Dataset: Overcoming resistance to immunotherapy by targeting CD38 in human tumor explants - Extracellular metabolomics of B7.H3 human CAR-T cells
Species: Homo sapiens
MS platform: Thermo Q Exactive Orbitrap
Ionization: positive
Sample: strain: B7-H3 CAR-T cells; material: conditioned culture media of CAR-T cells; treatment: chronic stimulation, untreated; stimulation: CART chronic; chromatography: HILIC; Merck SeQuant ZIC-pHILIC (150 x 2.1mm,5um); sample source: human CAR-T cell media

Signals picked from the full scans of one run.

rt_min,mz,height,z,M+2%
9.82,142.098,4.7e5,-,-
9.82,392.288,4.6e5,-,-
9.84,361.059,4.5e5,-,-
9.84,339.065,4.4e5,-,-
9.84,159.083,4.1e5,-,-
9.86,164.092,1.6e6,-,-
9.86,131.034,1.4e6,-,-
9.86,215.114,6.6e5,-,-
9.86,89.055,5.6e5,-,-
9.86,855.745,3.9e5,-,-
9.86,173.137,3.3e5,-,-
9.86,142.086,3.2e5,-,-
9.88,192.024,2.1e6,-,-
9.88,206.055,1.6e6,-,-
9.88,132.054,1.0e6,-,-
9.88,70.065,9.1e5,-,-
9.88,317.083,8.3e5,-,-
9.88,85.028,7.8e5,-,-
9.88,130.098,6.6e5,-,-
9.88,107.066,5.4e5,-,-
9.88,130.057,5.3e5,-,-
9.88,176.113,4.5e5,-,-
9.88,321.018,4.0e5,-,-
9.90,148.056,3.1e6,-,-
9.90,149.058,2.3e6,-,-
9.90,177.101,1.2e6,-,-
9.90,299.037,1.1e6,-,-
9.90,130.046,1.1e6,-,-
9.90,148.070,8.2e5,-,-
9.90,154.098,6.9e5,-,-
9.90,185.071,5.1e5,-,-
9.90,158.093,4.8e5,-,-
9.90,172.061,4.8e5,-,-
9.90,263.124,4.0e5,-,-
9.90,302.134,3.8e5,-,-
9.90,340.028,3.7e5,-,-
9.90,130.058,3.2e5,-,-
9.92,115.087,1.7e6,-,-
9.92,214.059,1.6e6,-,-
9.92,114.055,1.4e6,-,-
